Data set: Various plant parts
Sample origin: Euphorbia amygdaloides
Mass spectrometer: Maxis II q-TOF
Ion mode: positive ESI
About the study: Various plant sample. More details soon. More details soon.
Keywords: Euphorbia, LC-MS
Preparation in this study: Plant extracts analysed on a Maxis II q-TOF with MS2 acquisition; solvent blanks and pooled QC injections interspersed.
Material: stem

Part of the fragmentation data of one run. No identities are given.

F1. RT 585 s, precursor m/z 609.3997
Ion m/z   RA
373.198   0.13
313.181   0.71
296.171   0.21
295.171   1.00
277.158   0.19
267.174   0.64
249.165   0.16
239.184   0.15
237.131   0.12
227.109   0.18
225.129   0.18
203.145   0.24
133.067   0.28
107.050   0.26

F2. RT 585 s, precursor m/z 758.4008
Ion m/z   RA
758.390   0.06
564.261   0.05
523.250   0.06
522.249   0.14
476.206   0.19
435.198   0.29
434.196   1.00
416.184   0.09
399.218   0.06
311.165   0.21
293.154   0.20
177.129   0.43
124.040   0.22
107.050   0.08

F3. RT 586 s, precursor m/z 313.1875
Ion m/z   RA
295.171   1.00
277.160   0.23
267.176   0.65
253.123   0.31
225.130   0.47
217.124   0.24
211.112   0.31
207.119   0.34
199.113   0.25
197.133   0.22
191.108   0.22
171.082   0.28
123.082   0.51
123.044   0.26

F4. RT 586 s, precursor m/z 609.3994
Ion m/z   RA
313.181   0.52
296.170   0.16
295.172   1.00
277.161   0.13
268.185   0.14
267.175   0.60
239.179   0.15
227.107   0.16
225.129   0.16
211.116   0.12
203.146   0.31
175.076   0.11
133.066   0.27
107.051   0.15

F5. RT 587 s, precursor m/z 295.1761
Ion m/z   RA
278.164   0.30
277.160   1.00
267.178   0.75
262.136   0.28
253.124   0.52
251.180   0.25
249.166   0.45
239.108   0.54
211.110   0.37
197.095   0.31
187.110   0.24
171.080   0.28
159.080   0.27
157.102   0.36

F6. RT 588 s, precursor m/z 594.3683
Ion m/z   RA
577.333   0.26
358.189   0.24
357.189   1.00
356.191   0.21
339.177   0.18
329.192   0.14
313.181   0.47
296.173   0.26
295.171   0.99
277.162   0.15
267.176   0.37
253.125   0.14
203.145   0.13
133.065   0.18

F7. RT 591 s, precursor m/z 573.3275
Ion m/z   RA
573.319   0.98
355.184   0.03
354.177   0.18
353.174   1.00
336.169   0.02
335.161   0.08

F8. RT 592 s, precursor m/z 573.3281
Ion m/z   RA
354.179   0.22
353.174   1.00
336.172   0.03
335.162   0.09

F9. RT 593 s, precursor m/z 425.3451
Ion m/z   RA
425.344   0.04
409.318   0.03
408.310   0.17
334.239   0.06
296.187   0.22
279.181   0.08
278.177   0.45
241.131   0.07
240.125   0.44
223.117   0.15
222.115   1.00
212.130   0.04
194.118   0.13
176.109   0.05

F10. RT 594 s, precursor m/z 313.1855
Ion m/z   RA
313.182   1.00
296.175   0.04
295.174   0.17
277.158   0.04
267.175   0.07
249.165   0.04
225.126   0.07
192.095   0.04
191.106   0.04
185.098   0.05
171.109   0.04
163.112   0.04
123.082   0.13
121.065   0.07

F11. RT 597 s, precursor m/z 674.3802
Ion m/z   RA
587.317   0.19
586.312   0.49
506.252   0.25
488.241   0.24
419.203   0.13
418.203   0.49
313.181   0.12
296.173   0.14
295.170   0.54
278.161   0.11
277.159   0.65
152.115   0.10
151.113   1.00
124.040   0.41

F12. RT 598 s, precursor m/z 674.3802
Ion m/z   RA
587.318   0.14
586.313   0.47
506.251   0.22
488.240   0.16
419.203   0.18
418.201   0.55
383.222   0.13
313.181   0.13
296.175   0.14
295.170   0.67
277.159   0.72
152.115   0.13
151.112   1.00
124.039   0.51

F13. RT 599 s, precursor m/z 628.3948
Ion m/z   RA
444.244   0.12
443.241   0.50
425.233   0.09
383.224   0.19
365.213   0.27
355.191   0.13
338.186   0.10
337.181   0.40
313.183   0.18
308.151   0.11
296.173   0.33
295.170   1.00
277.160   0.38
151.114   0.25

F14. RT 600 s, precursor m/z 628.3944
Ion m/z   RA
444.246   0.15
443.242   0.46
383.222   0.12
365.213   0.26
355.191   0.17
338.183   0.10
337.181   0.43
313.182   0.15
308.156   0.09
296.174   0.22
295.171   1.00
278.164   0.09
277.160   0.37
151.113   0.23

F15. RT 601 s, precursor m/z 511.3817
Ion m/z   RA
495.353   0.03
494.347   0.07
435.330   0.05
434.328   0.13
378.263   0.10
323.207   0.22
322.202   1.00
304.191   0.03
267.140   0.06
266.140   0.52
249.133   0.07
248.129   0.52
221.119   0.03
202.125   0.04

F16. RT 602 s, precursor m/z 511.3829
Ion m/z   RA
495.350   0.03
494.346   0.06
435.328   0.05
434.324   0.12
379.269   0.03
378.264   0.11
323.205   0.18
322.202   1.00
267.141   0.07
266.140   0.42
249.134   0.09
248.129   0.51
220.133   0.04
202.124   0.05

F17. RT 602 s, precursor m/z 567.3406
Ion m/z   RA
355.187   0.05
314.185   0.26
313.181   1.00
296.173   0.07
295.171   0.23
277.164   0.06
267.172   0.08
253.125   0.07
251.148   0.05
225.128   0.05
211.112   0.04
207.120   0.07
177.132   0.05
107.048   0.09

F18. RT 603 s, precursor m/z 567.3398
Ion m/z   RA
355.191   0.05
314.184   0.19
313.182   1.00
296.176   0.04
295.170   0.20
285.190   0.05
277.159   0.05
267.174   0.07
253.124   0.03
251.144   0.09
249.166   0.04
225.132   0.03
177.130   0.03
107.048   0.05

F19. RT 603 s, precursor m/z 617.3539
Ion m/z   RA
617.345   1.00
529.290   0.04
424.221   0.31
423.215   0.99
353.169   0.06
336.167   0.18
335.164   0.64
318.159   0.04
317.153   0.13
313.184   0.07
295.173   0.08
277.163   0.02

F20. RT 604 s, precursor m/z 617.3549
Ion m/z   RA
617.346   1.00
529.292   0.02
425.223   0.04
424.221   0.22
423.214   0.85
353.176   0.02
336.168   0.14
335.164   0.68
318.154   0.03
317.153   0.07
313.183   0.03
295.173   0.06
287.165   0.04
277.164   0.03

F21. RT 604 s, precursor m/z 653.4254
Ion m/z   RA
443.246   0.35
383.227   0.19
365.209   0.18
337.180   0.48
313.182   0.64
296.175   0.15
295.172   1.00
278.161   0.10
277.162   0.47
267.174   0.09
231.073   0.15
225.129   0.10
124.041   0.15
88.075    0.64

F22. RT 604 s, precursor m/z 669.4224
Ion m/z   RA
420.230   0.19
398.196   0.15
383.224   0.22
361.221   0.39
337.209   0.20
315.215   0.17
313.179   0.32
311.167   0.23
306.173   0.17
295.170   0.80
277.162   0.22
265.158   0.17
124.040   0.23
102.090   1.00

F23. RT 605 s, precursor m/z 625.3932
Ion m/z   RA
443.244   0.36
383.224   0.17
365.210   0.26
355.189   0.12
337.181   0.24
313.181   0.17
308.151   0.10
297.145   0.04
295.171   1.00
277.160   0.40
267.176   0.12
225.128   0.06
151.112   0.23
133.092   0.04

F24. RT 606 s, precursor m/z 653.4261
Ion m/z   RA
443.244   0.42
383.228   0.11
365.212   0.13
338.188   0.15
337.180   0.33
314.186   0.20
313.180   0.71
296.168   0.18
295.170   0.99
278.165   0.17
277.160   0.44
267.181   0.13
199.112   0.19
88.075    1.00

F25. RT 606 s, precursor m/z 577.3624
Ion m/z   RA
383.224   0.05
314.187   0.09
313.181   0.30
296.175   0.10
295.171   0.52
278.165   0.22
277.160   1.00
267.178   0.09
253.126   0.05
249.166   0.11
201.130   0.09
178.134   0.07
177.130   0.56
107.050   0.28

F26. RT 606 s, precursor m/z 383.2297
Ion m/z   RA
381.304   0.19
314.185   0.15
313.182   1.00
296.171   0.18
295.171   0.95
271.132   0.10
267.174   0.33
253.125   0.13
225.129   0.17
215.146   0.16
201.093   0.11
177.093   0.11
173.099   0.15
163.076   0.21

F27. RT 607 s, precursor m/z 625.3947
Ion m/z   RA
443.241   0.41
383.226   0.19
365.211   0.20
355.192   0.16
337.179   0.38
314.187   0.11
313.181   0.32
308.149   0.37
296.178   0.12
295.169   1.00
277.159   0.54
267.180   0.13
253.125   0.11
177.129   0.22

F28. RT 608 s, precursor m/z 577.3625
Ion m/z   RA
383.221   0.05
314.185   0.06
313.181   0.31
296.173   0.10
295.171   0.48
278.164   0.18
277.161   1.00
267.176   0.07
249.165   0.09
201.129   0.08
178.132   0.06
177.129   0.49
107.050   0.31
83.085    0.04

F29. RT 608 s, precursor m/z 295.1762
Ion m/z   RA
278.164   0.18
277.161   1.00
267.178   0.23
262.136   0.24
253.125   0.11
249.167   0.22
239.111   0.11
234.139   0.09
225.130   0.25
211.112   0.08
209.130   0.13
199.115   0.08
197.134   0.09
159.084   0.09

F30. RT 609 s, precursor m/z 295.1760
Ion m/z   RA
295.172   0.64
278.162   0.18
277.159   1.00
267.178   0.26
262.138   0.14
253.125   0.12
249.165   0.23
234.143   0.12
226.134   0.07
225.131   0.25
211.112   0.13
209.133   0.08
207.120   0.14
159.079   0.09

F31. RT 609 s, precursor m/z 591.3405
Ion m/z   RA
589.314   0.23
396.189   0.05
395.184   0.18
336.167   0.06
335.162   0.17
314.185   0.19
313.181   1.00
295.171   0.23
277.160   0.05
267.177   0.05
251.142   0.05
249.164   0.05
159.085   0.05
131.050   0.07

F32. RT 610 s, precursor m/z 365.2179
Ion m/z   RA
365.214   0.10
297.180   0.02
296.173   0.22
295.171   1.00
278.164   0.04
277.161   0.14
267.173   0.02
262.134   0.02
225.131   0.02
199.110   0.03
159.080   0.04

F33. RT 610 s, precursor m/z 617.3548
Ion m/z   RA
425.221   0.03
424.218   0.24
423.215   1.00
353.173   0.03
336.166   0.13
335.163   0.66
318.155   0.03
317.151   0.08
313.180   0.05
295.171   0.05
287.162   0.04
277.159   0.03
267.175   0.02
217.122   0.02

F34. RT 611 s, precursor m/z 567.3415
Ion m/z   RA
355.191   0.06
314.184   0.25
313.182   1.00
296.174   0.05
295.170   0.26
277.160   0.06
267.176   0.10
253.124   0.04
251.145   0.06
249.166   0.05
225.129   0.05
207.119   0.05
177.129   0.12
107.050   0.05

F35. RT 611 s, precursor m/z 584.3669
Ion m/z   RA
567.335   0.03
355.192   0.06
315.187   0.03
314.184   0.22
313.182   1.00
296.173   0.03
295.171   0.15
277.158   0.02
267.176   0.06
253.125   0.02
225.129   0.03
191.108   0.03
177.129   0.05
171.082   0.02

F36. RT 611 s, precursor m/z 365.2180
Ion m/z   RA
297.179   0.02
296.173   0.20
295.171   1.00
278.165   0.03
277.162   0.18
267.178   0.02
262.137   0.03
253.122   0.02
225.130   0.02
209.136   0.02
159.081   0.06

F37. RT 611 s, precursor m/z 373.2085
Ion m/z   RA
355.192   0.10
314.184   0.21
313.181   1.00
296.173   0.13
295.172   0.45
277.160   0.06
267.176   0.12
253.124   0.07
218.128   0.06
217.125   0.43
199.113   0.13
189.128   0.08
177.091   0.06
123.081   0.06

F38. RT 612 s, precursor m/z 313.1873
Ion m/z   RA
296.172   0.23
295.170   1.00
285.187   0.35
267.176   0.58
253.123   0.27
225.129   0.53
217.124   0.30
211.114   0.32
207.119   0.36
191.109   0.24
171.082   0.25
163.113   0.29
123.081   0.34
123.044   0.23

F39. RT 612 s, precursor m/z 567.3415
Ion m/z   RA
355.191   0.06
314.185   0.24
313.181   1.00
296.174   0.05
295.171   0.25
277.160   0.06
267.175   0.11
253.124   0.04
251.145   0.07
249.165   0.05
225.129   0.05
207.119   0.05
177.129   0.11
107.049   0.05

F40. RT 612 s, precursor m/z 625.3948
Ion m/z   RA
625.388   0.23
438.291   0.17
401.236   0.11
383.221   0.13
314.187   0.13
313.183   0.74
309.156   0.23
308.149   1.00
306.140   0.32
295.173   0.54
277.162   0.42
249.166   0.19
177.128   0.56
107.051   0.20

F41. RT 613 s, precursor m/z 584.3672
Ion m/z   RA
567.331   0.03
355.191   0.05
315.187   0.03
314.184   0.23
313.182   1.00
296.174   0.03
295.170   0.15
285.187   0.03
277.159   0.03
267.176   0.06
253.124   0.03
225.130   0.03
207.119   0.02
177.129   0.06

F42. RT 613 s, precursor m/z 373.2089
Ion m/z   RA
355.190   0.08
314.185   0.20
313.181   1.00
296.174   0.09
295.170   0.44
277.161   0.07
267.176   0.09
253.126   0.07
225.128   0.06
218.127   0.07
217.124   0.34
199.114   0.10
189.130   0.07
123.081   0.07

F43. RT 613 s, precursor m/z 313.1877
Ion m/z   RA
295.171   1.00
285.187   0.25
277.159   0.25
267.175   0.55
253.124   0.31
225.129   0.43
217.124   0.27
211.114   0.24
207.119   0.34
191.108   0.24
171.082   0.27
163.113   0.26
123.081   0.43
123.044   0.24

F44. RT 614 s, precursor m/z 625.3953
Ion m/z   RA
438.285   0.21
436.264   0.09
355.186   0.13
337.176   0.13
326.158   0.12
314.177   0.13
313.185   0.34
308.150   1.00
296.169   0.13
295.174   0.46
262.144   0.14
177.128   0.35
137.098   0.09
107.051   0.18

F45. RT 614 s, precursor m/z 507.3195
Ion m/z   RA
489.298   0.09
314.184   0.21
313.181   1.00
296.173   0.20
295.170   0.80
285.185   0.13
283.170   0.08
277.160   0.15
267.176   0.27
255.138   0.16
237.131   0.09
225.130   0.08
177.129   0.42
107.049   0.08

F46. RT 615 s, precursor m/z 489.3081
Ion m/z   RA
295.169   0.03
178.132   0.14
177.129   1.00
107.049   0.20
83.086    0.03

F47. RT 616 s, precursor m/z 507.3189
Ion m/z   RA
507.312   0.08
489.299   0.10
314.183   0.20
313.181   1.00
296.173   0.20
295.171   0.88
285.187   0.14
277.159   0.15
267.175   0.25
255.140   0.18
253.124   0.08
237.128   0.09
177.129   0.46
107.048   0.09

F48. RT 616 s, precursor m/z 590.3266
Ion m/z   RA
530.292   0.05
529.291   0.16
397.189   0.04
396.187   0.24
395.184   1.00
353.173   0.03
336.166   0.13
335.163   0.60
314.185   0.04
313.181   0.28
307.167   0.06
295.171   0.05
267.173   0.02
201.053   0.04

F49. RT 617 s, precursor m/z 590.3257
Ion m/z   RA
530.295   0.06
529.292   0.16
397.188   0.04
396.186   0.26
395.183   1.00
353.174   0.04
336.166   0.12
335.162   0.56
314.186   0.03
313.181   0.16
307.167   0.06
295.171   0.04
201.053   0.05

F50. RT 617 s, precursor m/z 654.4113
Ion m/z   RA
654.402   0.03
589.316   0.03
355.191   0.02
314.184   0.15
313.182   0.54
311.165   0.02
295.171   0.11
285.188   0.03
277.160   0.02
267.173   0.03
177.130   0.04
89.078    0.04
88.076    1.00

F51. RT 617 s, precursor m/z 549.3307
Ion m/z   RA
489.299   0.09
471.291   0.06
355.190   0.05
313.181   0.16
296.174   0.07
295.171   0.34
277.159   0.05
268.178   0.10
267.175   0.44
249.167   0.05
178.132   0.12
177.129   1.00
171.118   0.08
107.049   0.29

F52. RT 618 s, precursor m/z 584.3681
Ion m/z   RA
567.330   0.04
355.191   0.05
315.187   0.03
314.184   0.22
313.182   1.00
296.174   0.03
295.170   0.14
285.187   0.03
277.160   0.03
267.176   0.06
253.123   0.02
225.129   0.02
177.129   0.06
107.050   0.02

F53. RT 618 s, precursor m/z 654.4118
Ion m/z   RA
589.311   0.02
355.190   0.03
314.184   0.16
313.180   0.57
311.166   0.04
296.171   0.03
295.167   0.13
267.179   0.04
177.129   0.05
89.078    0.05
88.076    1.00

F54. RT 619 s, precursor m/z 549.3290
Ion m/z   RA
489.291   0.08
471.286   0.05
313.180   0.18
296.174   0.05
295.170   0.35
277.163   0.09
268.178   0.08
267.175   0.41
249.167   0.06
197.136   0.08
178.132   0.15
177.129   1.00
171.118   0.07
107.049   0.27

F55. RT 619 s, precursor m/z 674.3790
Ion m/z   RA
587.317   0.13
586.313   0.32
506.253   0.18
488.242   0.23
419.207   0.16
418.202   0.54
313.179   0.13
296.173   0.10
295.170   0.56
278.164   0.13
277.160   0.60
152.116   0.15
151.113   1.00
124.039   0.42

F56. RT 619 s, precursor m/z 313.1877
Ion m/z   RA
295.170   1.00
285.186   0.27
277.159   0.23
267.176   0.52
253.125   0.27
225.129   0.33
217.123   0.24
211.113   0.28
207.118   0.35
197.133   0.23
171.081   0.28
163.113   0.31
123.081   0.39
123.044   0.28

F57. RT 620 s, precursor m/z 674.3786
Ion m/z   RA
587.317   0.13
586.315   0.43
506.252   0.25
489.249   0.09
488.241   0.25
419.204   0.18
418.202   0.58
313.180   0.14
296.173   0.11
295.171   0.58
278.163   0.11
277.160   0.56
151.113   1.00
124.040   0.42

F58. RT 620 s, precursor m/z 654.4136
Ion m/z   RA
597.407   0.03
589.313   0.03
337.181   0.03
314.184   0.08
313.180   0.47
311.165   0.04
296.177   0.04
295.168   0.12
225.124   0.03
211.112   0.03
177.128   0.05
89.077    0.06
88.075    1.00
88.009    0.03

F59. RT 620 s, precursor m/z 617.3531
Ion m/z   RA
425.236   0.03
425.214   0.04
424.215   0.19
423.262   0.07
423.213   1.00
353.172   0.03
336.166   0.07
335.163   0.41
317.152   0.06
313.181   0.05
295.170   0.08
217.127   0.02

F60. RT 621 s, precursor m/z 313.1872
Ion m/z   RA
295.170   1.00
285.189   0.22
277.159   0.19
267.175   0.53
253.122   0.21
249.165   0.23
225.130   0.39
217.125   0.26
207.118   0.32
191.107   0.28
171.081   0.25
163.113   0.20
123.081   0.39
121.065   0.20

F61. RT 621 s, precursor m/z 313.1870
Ion m/z   RA
296.176   0.26
295.171   1.00
285.187   0.22
277.161   0.21
267.174   0.42
253.122   0.28
225.129   0.49
217.125   0.22
209.134   0.21
207.119   0.27
171.116   0.17
171.083   0.25
163.114   0.20
123.079   0.34

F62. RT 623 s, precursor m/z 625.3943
Ion m/z   RA
443.243   0.30
425.233   0.08
383.221   0.10
365.211   0.14
355.188   0.16
337.179   0.22
313.179   0.12
308.152   0.09
295.170   1.00
277.160   0.21
267.178   0.12
225.130   0.06
159.080   0.04
151.111   0.15

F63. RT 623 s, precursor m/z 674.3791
Ion m/z   RA
587.316   0.15
586.315   0.32
506.252   0.18
488.241   0.23
419.204   0.18
418.202   0.55
313.180   0.12
296.173   0.11
295.170   0.56
278.163   0.13
277.160   0.54
152.116   0.11
151.113   1.00
124.040   0.43

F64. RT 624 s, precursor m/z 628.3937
Ion m/z   RA
444.242   0.13
443.241   0.40
425.232   0.07
383.221   0.08
365.210   0.21
355.190   0.15
337.180   0.29
313.179   0.20
296.174   0.23
295.170   1.00
277.159   0.29
267.175   0.10
151.113   0.27
124.040   0.07

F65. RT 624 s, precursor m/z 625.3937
Ion m/z   RA
443.239   0.26
383.218   0.16
365.211   0.21
355.192   0.19
337.222   0.04
337.180   0.24
313.181   0.11
308.150   0.07
296.170   0.04
295.171   1.00
277.160   0.32
267.177   0.10
225.132   0.06
151.114   0.27

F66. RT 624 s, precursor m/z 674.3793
Ion m/z   RA
587.317   0.14
586.314   0.35
506.251   0.19
488.242   0.23
419.203   0.17
418.201   0.60
313.180   0.13
296.173   0.10
295.170   0.60
278.164   0.12
277.160   0.60
152.117   0.11
151.113   1.00
124.040   0.40

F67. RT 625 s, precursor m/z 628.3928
Ion m/z   RA
444.246   0.15
443.243   0.46
425.231   0.08
383.221   0.15
365.211   0.22
355.191   0.15
337.180   0.35
313.180   0.16
296.173   0.20
295.170   1.00
277.160   0.34
267.177   0.09
151.112   0.22
124.039   0.14

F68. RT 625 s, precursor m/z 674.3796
Ion m/z   RA
587.316   0.13
586.313   0.35
506.250   0.18
488.241   0.20
419.203   0.15
418.199   0.53
383.217   0.09
313.180   0.13
296.173   0.10
295.170   0.57
278.162   0.12
277.159   0.56
151.112   1.00
124.039   0.40

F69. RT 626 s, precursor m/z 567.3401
Ion m/z   RA
355.189   0.06
314.184   0.21
313.181   1.00
296.175   0.04
295.170   0.21
285.188   0.03
277.158   0.05
267.174   0.07
253.121   0.03
251.144   0.05
225.129   0.05
207.118   0.04
177.129   0.09
107.049   0.05

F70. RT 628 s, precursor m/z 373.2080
Ion m/z   RA
355.188   0.05
314.182   0.22
313.181   1.00
296.171   0.10
295.169   0.34
277.157   0.07
267.176   0.07
253.122   0.06
225.133   0.05
217.123   0.34
199.114   0.12
189.130   0.05
171.116   0.06
123.080   0.05

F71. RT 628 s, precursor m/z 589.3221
Ion m/z   RA
530.296   0.08
529.290   0.13
397.189   0.04
396.187   0.19
395.370   0.06
395.182   1.00
353.174   0.04
336.166   0.10
335.161   0.61
315.187   0.04
314.187   0.03
313.178   0.05
307.168   0.06
121.066   0.02

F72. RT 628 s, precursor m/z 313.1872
Ion m/z   RA
295.170   1.00
277.161   0.26
267.176   0.54
253.126   0.32
225.129   0.47
217.124   0.22
211.112   0.24
207.118   0.36
171.083   0.35
163.113   0.29
145.103   0.22
123.081   0.54
123.045   0.35
121.064   0.25

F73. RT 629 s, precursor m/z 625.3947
Ion m/z   RA
625.386   0.21
443.242   0.56
383.224   0.10
365.213   0.25
355.191   0.09
337.182   0.37
313.181   0.12
308.161   0.18
295.170   1.00
277.161   0.22
267.184   0.09
239.108   0.12
151.114   0.21
107.047   0.11

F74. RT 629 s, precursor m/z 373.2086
Ion m/z   RA
355.189   0.07
314.183   0.17
313.182   1.00
296.173   0.08
295.171   0.42
277.156   0.07
267.176   0.11
249.166   0.05
217.124   0.41
199.116   0.16
191.144   0.05
171.118   0.05
149.097   0.10
123.079   0.09

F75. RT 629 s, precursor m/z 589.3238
Ion m/z   RA
530.301   0.03
529.291   0.17
396.185   0.29
395.371   0.04
395.183   1.00
353.174   0.03
336.166   0.15
335.164   0.55
314.185   0.05
313.183   0.08
307.169   0.06
201.057   0.03

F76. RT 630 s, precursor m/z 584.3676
Ion m/z   RA
567.331   0.03
355.189   0.04
315.186   0.02
314.184   0.22
313.182   1.00
296.172   0.03
295.170   0.12
285.185   0.03
267.177   0.06
253.126   0.02
225.130   0.02
207.119   0.02
191.108   0.03
177.129   0.04

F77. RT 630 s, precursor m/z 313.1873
Ion m/z   RA
296.174   0.23
295.171   1.00
285.186   0.23
277.160   0.26
267.175   0.46
253.124   0.30
225.129   0.43
217.123   0.26
211.113   0.27
207.119   0.36
191.108   0.23
171.083   0.35
123.081   0.51
123.045   0.24

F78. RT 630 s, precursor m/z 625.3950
Ion m/z   RA
625.394   0.61
443.251   0.43
425.222   0.15
365.218   0.18
313.183   0.29
308.151   0.30
306.128   0.27
296.167   0.16
295.171   1.00
280.165   0.17
277.167   0.30
267.176   0.23
255.144   0.19
201.130   0.18

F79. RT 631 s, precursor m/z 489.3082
Ion m/z   RA
295.171   0.02
178.134   0.15
177.129   1.00
149.134   0.03
107.050   0.21
83.085    0.04

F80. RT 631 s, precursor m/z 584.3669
Ion m/z   RA
567.332   0.03
355.192   0.05
315.189   0.03
314.187   0.22
313.182   1.00
296.176   0.02
295.171   0.13
285.188   0.03
277.163   0.03
267.177   0.06
255.141   0.02
253.124   0.03
225.129   0.03
177.129   0.06

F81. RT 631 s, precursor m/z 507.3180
Ion m/z   RA
507.314   0.07
489.303   0.09
314.186   0.25
313.182   1.00
296.174   0.17
295.172   0.72
285.188   0.13
283.171   0.08
277.163   0.12
267.176   0.15
255.141   0.12
237.130   0.09
177.129   0.41
107.049   0.11

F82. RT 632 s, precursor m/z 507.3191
Ion m/z   RA
507.312   0.06
489.300   0.08
314.186   0.18
313.182   1.00
296.173   0.14
295.170   0.59
285.189   0.12
283.172   0.07
277.160   0.10
267.176   0.17
255.139   0.11
237.132   0.06
177.130   0.31
107.049   0.08

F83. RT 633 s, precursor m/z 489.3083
Ion m/z   RA
178.134   0.16
177.129   1.00
107.049   0.26
83.086    0.05

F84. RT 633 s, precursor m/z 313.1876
Ion m/z   RA
295.170   1.00
285.185   0.33
267.176   0.56
253.125   0.31
225.129   0.50
217.124   0.26
211.113   0.30
207.119   0.40
197.135   0.26
191.109   0.27
171.083   0.36
163.113   0.26
123.081   0.48
123.044   0.29

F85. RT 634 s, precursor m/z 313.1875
Ion m/z   RA
295.171   1.00
285.189   0.27
277.163   0.22
267.175   0.54
253.126   0.30
225.130   0.45
217.124   0.32
211.114   0.23
207.119   0.44
199.113   0.22
191.109   0.24
171.082   0.28
123.081   0.40
123.044   0.28

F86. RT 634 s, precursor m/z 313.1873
Ion m/z   RA
296.171   0.17
295.170   1.00
285.184   0.22
277.159   0.24
267.176   0.32
253.122   0.23
239.183   0.16
225.126   0.41
217.124   0.22
207.119   0.24
199.113   0.19
171.082   0.18
123.081   0.31
123.044   0.18

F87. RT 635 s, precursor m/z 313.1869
Ion m/z   RA
295.171   1.00
285.184   0.23
267.175   0.35
253.123   0.27
235.112   0.20
225.127   0.42
209.132   0.21
207.119   0.26
199.111   0.20
191.109   0.19
171.082   0.32
163.111   0.24
123.081   0.24
123.043   0.19

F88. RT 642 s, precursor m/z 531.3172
Ion m/z   RA
355.190   0.05
339.184   0.04
338.183   0.24
337.179   1.00
319.167   0.07
315.195   0.03
297.185   0.04
217.120   0.04
88.075    0.04

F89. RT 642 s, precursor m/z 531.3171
Ion m/z   RA
355.185   0.04
338.184   0.27
337.178   1.00
319.167   0.04
315.203   0.04
297.186   0.06
217.123   0.03

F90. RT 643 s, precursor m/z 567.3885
Ion m/z   RA
548.424   0.11
313.182   0.52
297.185   0.15
295.167   0.18
279.178   1.00
277.164   0.15
269.193   0.23
264.119   0.14
253.126   0.13
223.115   0.12
191.109   0.12
177.133   0.23
107.050   0.28
89.063    0.16

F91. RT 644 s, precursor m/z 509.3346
Ion m/z   RA
316.199   0.17
315.196   0.70
298.190   0.14
297.187   1.00
279.175   0.13
269.191   0.17
253.161   0.13
251.182   0.22
213.127   0.12
211.113   0.19
209.135   0.10
177.129   0.47
177.093   0.10
173.096   0.14
